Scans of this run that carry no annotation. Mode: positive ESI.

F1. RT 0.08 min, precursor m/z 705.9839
644.0098   100
705.9808   46
602.0267   30
645.0128   18
603.0226   10
685.9692   10
582.0200   5

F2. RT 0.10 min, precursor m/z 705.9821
644.0101   100
705.9774   59
602.0274   23
645.0076   13
685.9738   6
582.0214   6

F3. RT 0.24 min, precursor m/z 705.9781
226.9520   100
158.9645   19
362.9261   14
242.9260   10
430.9120   7
90.9781   6
294.9385   5
232.8983   4
227.9567   4
191.0770   3

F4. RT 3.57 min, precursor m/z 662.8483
225.0987   100
662.8490   52
453.2104   25
338.1829   22
197.1032   20
208.0731   16
226.1001   14
552.2731   12
639.3091   11
129.1030   10

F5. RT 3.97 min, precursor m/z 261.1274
102.0381   100
85.0119   83
86.0978   26
172.0807   26
132.1006   13
158.1206   11
112.1134   10
241.2004   8
215.1209   7
87.0068   6

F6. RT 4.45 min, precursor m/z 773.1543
237.1350   100
129.1019   77
166.0614   59
659.3457   53
159.0935   46
220.1091   38
209.1377   33
350.2178   32
773.1543   32
110.0720   29

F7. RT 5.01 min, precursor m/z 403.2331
331.2097   100
403.2305   78
332.2110   21
333.2184   4
367.2234   3
241.1201   2
297.1418   2
385.2385   2
120.0830   2

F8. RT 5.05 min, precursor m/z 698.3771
157.0613   100
527.2397   45
227.1397   38
439.1509   35
457.1609   33
509.2296   25
377.1897   19
528.2424   12
369.0726   9
377.6927   9

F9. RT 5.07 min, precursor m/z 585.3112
157.0615   100
457.1613   32
439.1499   30
527.2398   25
227.1395   23
509.2291   17
194.0461   13
319.1166   13
249.0400   13
369.0729   12

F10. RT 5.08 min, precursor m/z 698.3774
157.0613   100
527.2390   46
227.1393   40
439.1508   35
457.1612   34
509.2295   24
377.1900   22
528.2425   11
369.0728   9
194.0456   9

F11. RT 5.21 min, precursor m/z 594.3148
238.0900   100
388.1748   48
157.0610   46
273.1298   40
229.0851   38
215.0871   24
146.0347   17
413.1705   15
377.1898   14
370.1659   14

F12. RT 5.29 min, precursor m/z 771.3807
274.1437   100
292.1550   84
457.2704   71
317.1496   69
389.2677   67
439.2617   53
371.2585   43
414.2643   36
299.1376   26
256.1344   21

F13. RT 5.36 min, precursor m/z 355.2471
355.2458   100
353.2303   12
157.1010   11
250.1315   10
131.0894   9
133.1016   8
105.0693   8
145.1040   7
135.1214   6
213.1655   5

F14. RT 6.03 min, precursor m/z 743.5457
357.2794   100
333.2430   71
315.2323   59
358.2833   28
334.2459   15
297.2221   14
316.2353   12
351.2531   10
161.1328   7
335.2547   6

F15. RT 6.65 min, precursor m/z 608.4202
357.2796   100
449.2567   38
358.2816   27
467.2674   23
447.2397   18
431.2494   16
450.2631   11
429.2314   9
411.2643   8
468.2766   8

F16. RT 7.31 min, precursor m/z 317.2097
315.1123   100
223.0638   33
238.0715   27
237.0669   25
297.1010   22
105.0339   14
239.0789   9
314.1064   7
298.0859   6
209.0744   5

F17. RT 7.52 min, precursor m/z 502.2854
451.2733   100
433.2643   61
452.2786   29
415.2527   21
434.2678   14
397.2420   7
469.2810   5
416.2547   5
453.2766   4
313.2742   3

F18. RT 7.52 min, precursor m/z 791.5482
451.2744   100
433.2635   40
791.5492   32
452.2772   18
415.2547   9
435.2682   7
434.2563   7
416.2544   5
359.2980   4
399.3246   4

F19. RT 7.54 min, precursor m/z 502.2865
451.2739   100
433.2636   52
452.2767   29
415.2535   18
416.2563   7
434.2678   7
124.0401   6
453.2804   5
435.2682   3

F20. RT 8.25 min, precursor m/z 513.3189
341.3080   100
342.3081   25
98.9860   15
155.0107   14
339.2889   8
173.0201   8
176.9937   7
195.0039   5
247.0579   5
425.2427   4

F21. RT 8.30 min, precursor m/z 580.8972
579.2972   100
477.2301   9
564.2766   8
117.0917   7

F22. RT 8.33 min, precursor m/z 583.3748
583.3754   100
558.0206   6
580.2946   5
554.3726   5
554.8718   5

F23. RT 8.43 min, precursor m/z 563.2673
563.2660   100
561.3174   17
195.0031   9
176.9893   4
560.4067   3
504.2554   3
269.0411   3
487.2763   3
560.5207   3

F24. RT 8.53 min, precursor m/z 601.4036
325.2116   100
337.2051   63
319.1950   14
355.2137   9
338.2094   8
326.2169   6
320.1976   3
541.2859   3
339.2056   2
505.3029   2

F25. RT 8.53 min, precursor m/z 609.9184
326.2152   100
325.2115   98
327.2170   21
594.5416   4
607.4492   4
175.1325   3
133.0891   3
593.5379   3
117.0906   3
233.1710   3

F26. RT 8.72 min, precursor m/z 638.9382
447.2766   100
117.0547   95
108.0861   90
175.1307   88
117.0868   81

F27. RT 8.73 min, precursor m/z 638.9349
612.4256   100
389.2151   96
563.3389   89
269.0172   65
447.2515   61
117.0938   59
117.0559   58

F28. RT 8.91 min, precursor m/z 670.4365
670.4327   100
447.2434   7
389.2504   7
371.2121   5
621.3812   5

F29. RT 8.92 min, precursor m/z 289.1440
222.1150   100
223.1223   99
252.1255   48
215.1062   44
243.1210   43
214.0991   34
229.1214   32
259.1342   31
207.0914   31
208.0995   24

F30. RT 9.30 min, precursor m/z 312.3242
312.3243   100
88.0761   21
310.3105   3

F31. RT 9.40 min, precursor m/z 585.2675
299.1369   100
300.1379   25
558.0081   10

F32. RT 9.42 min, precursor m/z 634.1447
634.1470   100
357.0682   61
358.0641   50
223.0613   36
356.0688   33
359.0630   28
301.0603   26
302.0567   20
286.0087   19
373.0998   19

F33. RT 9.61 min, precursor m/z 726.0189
117.0897   100
157.1032   76
175.1282   71
389.2511   63
186.1237   57
505.3231   49
331.1981   48
621.4139   48
87.0427   41
679.4476   41

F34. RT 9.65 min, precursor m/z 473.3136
361.1910   100
305.1283   40
417.2529   21
362.1928   21
249.0648   18
306.1340   12
418.2572   10
471.3254   8
473.3144   4
363.1931   3

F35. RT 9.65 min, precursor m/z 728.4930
728.4877   100
447.2811   10
621.4160   8
117.0887   8
331.2029   6
389.2396   6
505.3358   6
313.1976   6

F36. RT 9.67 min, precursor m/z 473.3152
361.1898   100
305.1296   73
249.0660   31
362.1953   28
417.2549   26
473.3196   10
471.3263   8
306.1324   6
184.8870   6
307.1064   6

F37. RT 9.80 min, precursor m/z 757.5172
757.5133   100
505.3264   11
117.0922   10
175.1320   8
157.1191   8
563.3679   8
186.1240   6
233.1748   6
737.4997   6
99.0803   6

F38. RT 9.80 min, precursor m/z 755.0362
117.0910   100
233.1756   60
563.3825   47
175.1313   47
389.2427   38
679.4503   37
505.3330   29
621.4201   29
331.2036   29
737.4959   28

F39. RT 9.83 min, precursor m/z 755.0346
117.0903   100
563.3740   45
389.2495   44
331.2107   43
621.4145   38
233.1709   37
505.3295   37
447.2956   36
175.1296   35
99.0814   32

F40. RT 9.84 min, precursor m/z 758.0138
758.0157   100
117.0891   14
447.2914   9
621.4003   8
505.3299   7
175.1328   7
679.4478   7
157.1188   7
389.2458   7
563.3795   7

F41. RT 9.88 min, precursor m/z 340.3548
340.3546   100
88.0747   17

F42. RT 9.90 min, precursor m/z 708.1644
708.1619   100
357.0659   47
223.0621   32
361.0272   27
301.0584   25
355.0693   25
706.1362   21
373.0960   20
358.0582   19
356.0683   19

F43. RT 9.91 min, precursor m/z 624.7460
622.0228   100
623.0261   18
540.0007   10
477.9834   4
558.0113   3
393.9643   2
455.9821   2
475.9904   2
415.9661   2
541.0025   1

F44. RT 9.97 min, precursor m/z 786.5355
786.5317   100
175.1326   11
447.2903   11
284.8073   9
389.2466   8
186.1229   8
117.0911   7
233.1720   7
679.4556   7
563.3649   5

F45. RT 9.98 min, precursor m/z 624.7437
622.0226   100
623.0249   17
539.9996   10
477.9832   4
558.0109   3
475.9889   2
455.9825   2
415.9689   2
541.0043   1
393.9660   1

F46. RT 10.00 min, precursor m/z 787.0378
787.0318   100
505.3290   11
447.2872   9
117.0902   9
621.4108   8
785.5197   8
563.3660   7
175.1313   7
184.0721   7
284.8085   6

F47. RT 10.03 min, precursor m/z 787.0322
787.0333   100
447.2872   14
563.3693   8
621.4174   8
785.5217   8
117.0906   7
679.4544   7
505.3341   6
284.8089   6
737.4966   6

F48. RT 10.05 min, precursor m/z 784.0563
781.1750   100
175.1315   77
117.0905   74
505.3282   64
233.1733   58
447.2869   55
563.3747   50
679.4580   48
780.8323   43
215.1417   43

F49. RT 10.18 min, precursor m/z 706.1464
706.1402   100
117.0906   74
702.4521   68
703.1295   59
133.0844   58
175.1327   50
477.2914   47
702.7924   46
355.0707   42
410.2462   39

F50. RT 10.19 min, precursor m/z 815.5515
815.5524   100
117.0894   11
157.1208   7
563.3810   7
175.1320   7
621.4101   6
679.4453   6
447.2924   6
448.2970   6
389.2433   5

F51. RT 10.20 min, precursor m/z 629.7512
629.7473   100
223.0615   17
355.0651   14
175.1292   9
117.0898   9
299.0563   8
389.2519   8
447.2819   8
621.4196   8
439.2785   7

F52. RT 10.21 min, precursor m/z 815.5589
815.5521   100
175.1328   9
679.4579   9
447.2891   8
505.3325   8
621.4139   8
737.4932   7
117.0901   7
389.2436   7
215.1436   7

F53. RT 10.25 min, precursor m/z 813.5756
175.1324   100
389.2483   82
117.0900   76
621.4096   76
505.3286   72
679.4598   67
563.3676   66
447.2861   55
157.1022   54
233.1736   47

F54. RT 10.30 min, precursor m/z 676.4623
673.4376   100
175.1325   92
563.3711   92
676.4575   83
673.7679   78
389.2473   76
157.1194   65
461.2905   65
595.3560   64
157.1008   62

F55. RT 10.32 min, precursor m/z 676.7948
673.4367   100
673.7692   89
175.1314   84
117.0899   82
673.1030   73
505.3337   70
157.1217   69
563.3834   53
447.2884   49
133.0841   45

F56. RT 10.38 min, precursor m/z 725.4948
722.1376   100
722.4637   71
190.9003   70
721.8044   57
475.3040   39
133.0878   38
722.7996   36
89.0608   35
157.0981   35
215.1411   35

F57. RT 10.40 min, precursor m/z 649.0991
649.0958   100
647.4233   10
621.4092   7
505.3278   5
177.1115   5
117.0925   5
371.2387   5
447.2932   5
351.2209   4
565.3506   4

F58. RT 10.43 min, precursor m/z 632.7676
447.2843   100
117.0898   91
89.0592   74
621.4125   73
475.3083   70
579.3547   70
489.8234   64
157.1245   60
371.2382   60
562.8661   57

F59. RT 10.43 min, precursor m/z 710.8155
117.0898   100
707.4612   92
99.0816   89
175.1307   64
449.2716   56
108.0877   50
233.1713   44
157.1236   43
190.9007   43
468.3050   43

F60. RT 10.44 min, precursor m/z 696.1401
190.8997   100
157.1206   92
175.1322   92
693.1168   63
693.4559   58
692.7905   57
133.0841   47
99.0790   44
507.3277   40
521.3217   39

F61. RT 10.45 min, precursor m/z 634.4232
634.4183   100
632.4260   8
389.2425   7
446.2811   7
631.4275   6
448.2869   6
175.1314   6
438.2867   5
463.2914   5
371.2325   5

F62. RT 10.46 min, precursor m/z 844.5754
844.5734   100
117.0904   11
505.3256   9
389.2522   8
186.1222   8
175.1309   8
621.4161   7
563.3712   6
447.2897   6
679.4549   6

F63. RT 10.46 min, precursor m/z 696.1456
190.8991   100
175.1325   63
87.0440   53
117.0892   53
637.4120   43
157.1205   40
693.1282   39
233.1720   38
692.4452   35
329.1824   31

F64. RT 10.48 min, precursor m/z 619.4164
539.9986   100
558.0110   36
477.9830   32
619.4093   20
475.9880   19
455.9826   18
393.9643   16
413.9741   13
415.9676   13
540.9996   9

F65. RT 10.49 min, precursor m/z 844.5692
844.5716   100
621.4116   10
117.0894   10
563.3696   9
175.1318   8
679.4534   8
790.1821   7
737.4900   6
186.1226   6
505.3328   6

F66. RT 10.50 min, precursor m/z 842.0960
621.4062   100
505.3304   98
175.1306   85
679.4515   83
563.3742   67
117.0899   65
447.2899   59
389.2508   53
233.1730   49
108.0853   46

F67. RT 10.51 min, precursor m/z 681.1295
679.4543   100
117.0899   52
190.9002   50
678.1013   41
678.4549   33
175.1286   26
678.7886   23
679.4014   22
679.1210   21
677.4426   20

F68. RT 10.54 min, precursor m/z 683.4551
683.4498   100
190.9013   10
87.0432   10
117.0904   10
115.0726   8
175.1296   7
99.0805   7
680.4504   7
389.2486   7
490.3014   6

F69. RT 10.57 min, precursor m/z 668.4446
668.4416   100
284.8105   9
623.3871   7
285.8120   6
99.0792   6
117.0890   5
87.0443   5
157.1185   5
666.4474   5
389.2418   5

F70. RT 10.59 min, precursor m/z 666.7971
117.0914   100
133.0863   87
621.4106   72
284.8161   69
505.3329   65
663.4334   65
623.3922   62
115.0730   62
446.2794   57
87.0457   54

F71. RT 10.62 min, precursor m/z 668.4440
668.4425   100
175.1318   7
99.0793   7
117.0906   6
505.3274   5
405.2397   4
284.8121   4
157.1218   4
447.2901   4
115.0733   4

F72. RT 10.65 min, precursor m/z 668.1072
668.1064   100
447.2901   9
175.1298   8
389.2480   7
284.8118   7
351.2245   7
117.0894   6
333.1826   6
99.0790   6
352.2153   6

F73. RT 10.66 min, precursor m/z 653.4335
653.4333   100
463.2847   8
175.1315   8
621.4180   6
447.2844   5
115.0731   5
389.2484   5
563.3682   5
99.0803   4
351.2244   4

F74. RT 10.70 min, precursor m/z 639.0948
639.0923   100
447.2858   7
621.4153   6
395.2467   5
117.0885   5
366.2246   4
389.2458   4
190.8991   4
380.2445   4
477.2870   3

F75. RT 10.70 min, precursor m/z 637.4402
117.0901   100
563.3660   75
593.3759   75
535.3370   72
419.2533   71
395.2490   67
505.3281   66
635.3999   62
447.2819   61
175.1290   60

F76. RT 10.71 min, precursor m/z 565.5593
282.2762   100
310.3086   91
327.3315   33
299.3000   26
283.2785   22
311.3087   20
281.2917   16
565.5605   12
309.3221   10
328.3389   10

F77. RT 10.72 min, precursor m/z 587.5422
587.5416   100
190.8975   2
186.1225   2
438.2907   2
351.2218   1
563.3763   1
447.2852   1
558.0028   1

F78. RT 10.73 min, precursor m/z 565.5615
282.2758   100
310.3066   94
327.3340   28
311.3093   24
299.3026   23
283.2800   22
309.3232   20
281.2899   17
565.5613   12
328.3351   9

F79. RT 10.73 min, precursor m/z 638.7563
638.7563   100
447.2900   6
505.3331   6
389.2459   6
453.2885   6
371.2354   4
117.0902   4
621.4064   4
115.0736   3
563.3788   3

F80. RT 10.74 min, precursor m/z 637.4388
87.0448   100
447.2868   67
117.0916   63
395.7451   60
419.2542   59
186.1216   58
535.3364   57
505.3304   57
635.6677   55
366.2230   53

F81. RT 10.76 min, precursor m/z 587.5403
587.5429   100
80.9483   2
558.0107   1
389.2335   1

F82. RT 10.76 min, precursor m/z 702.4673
702.4647   100
117.0893   8
355.0645   6
461.2828   4
424.2668   4
698.9499   4
621.4091   4
115.0745   4
432.2613   4
667.4258   4

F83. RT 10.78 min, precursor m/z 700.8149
117.0915   100
698.4377   77
157.1199   77
490.3063   73
389.2445   69
447.2873   69
697.7854   67
432.2711   57
563.3689   56
551.3339   56

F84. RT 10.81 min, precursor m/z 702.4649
702.4628   100
117.0910   5
409.2648   5
374.2222   5
667.4177   5
313.1942   4
177.1122   4
491.3212   4
461.2823   4
505.3236   4

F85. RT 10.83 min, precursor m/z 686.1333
190.9004   100
117.0903   53
175.1299   51
157.1209   34
679.4438   28
447.2910   27
681.4301   27
682.7841   22
433.2713   22
468.2979   22

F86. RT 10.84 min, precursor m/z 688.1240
688.1231   100
190.8986   29
186.1215   10
409.2659   8
380.2410   8
468.2935   8
389.2387   8
175.1295   7
563.3647   7
446.2765   6

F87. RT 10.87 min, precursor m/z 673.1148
673.1123   100
447.2829   7
117.0891   5
99.0809   5
175.1277   4
475.3039   4
347.1987   4
621.4102   4
579.3636   3
417.2531   3

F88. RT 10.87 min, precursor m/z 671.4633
438.2846   100
668.4484   100
117.0885   98
447.2827   87
505.3214   86
475.3038   83
157.1198   77
463.2839   66
669.4120   65
389.2491   63

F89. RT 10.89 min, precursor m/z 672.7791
672.7775   100
446.2776   7
389.2412   6
405.2365   6
175.1289   5
99.0799   5
563.3688   4
87.0419   4
463.2761   4
409.2626   4

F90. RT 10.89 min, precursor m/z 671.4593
669.4211   100
447.2944   98
175.1329   93
117.0894   73
87.0444   73
389.2458   72
417.2566   69
563.3789   62
347.1963   60
668.4340   60

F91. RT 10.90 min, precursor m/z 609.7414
609.7382   100
563.3674   8
447.2869   6
117.0897   6
409.2666   5
505.3259   5
310.3081   4
496.3172   4
438.2891   4
467.7982   4

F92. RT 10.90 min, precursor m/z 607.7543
563.3634   100
467.2972   100
389.2481   83
505.3299   80
117.0905   79
157.1017   65
107.9665   61
447.2830   61
190.8992   48
604.4012   44

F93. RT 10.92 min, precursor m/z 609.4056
609.4051   100
107.9656   7
117.0897   6
447.2859   6
505.3236   6
409.2610   5
563.3716   4
389.2443   3
371.2361   3
380.2400   3

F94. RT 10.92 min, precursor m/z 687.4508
687.4534   100
190.8987   30
468.2976   6
497.3120   6
467.2986   5
191.8995   5
505.3333   5
449.2628   4
438.2689   4
175.1334   4

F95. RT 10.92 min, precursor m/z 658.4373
658.4383   100
117.0889   7
175.1292   6
447.2868   6
505.3307   5
482.3006   5
424.2707   5
366.7267   4
409.2657   4
467.3074   4

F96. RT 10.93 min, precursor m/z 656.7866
117.0909   100
175.1292   88
395.2460   87
233.1692   75
108.0860   74
505.3357   68
651.4154   66
535.3444   66
653.4333   63
593.3763   60

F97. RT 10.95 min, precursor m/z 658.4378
658.4369   100
621.4097   6
447.2833   5
117.0923   5
389.2470   5
453.2878   5
361.2192   5
651.4150   4
563.3679   4
535.3411   3

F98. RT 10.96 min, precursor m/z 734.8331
731.4705   100
461.2759   75
89.0579   60
157.1207   60
512.3171   60
233.1745   57
190.8970   56
117.0903   50
549.3508   48
177.1095   47

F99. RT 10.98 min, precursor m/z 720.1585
717.1420   100
87.0423   92
117.0901   86
716.8036   76
175.1281   52
157.1215   50
717.4669   48
621.4064   44
679.4464   42
133.0829   40

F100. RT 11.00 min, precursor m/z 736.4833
736.4853   100
117.0897   5
505.3224   5
512.3147   5
711.4371   4
519.3251   4
371.2404   4
541.3387   4
87.0414   3
389.2505   3

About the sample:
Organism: Rattus norvegicus
MS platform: impact
Study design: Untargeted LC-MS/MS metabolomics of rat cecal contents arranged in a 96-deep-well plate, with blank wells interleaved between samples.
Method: C18 reversed-phase UHPLC, positive mode, Bruker maXis Impact
Material: cecal content
Repository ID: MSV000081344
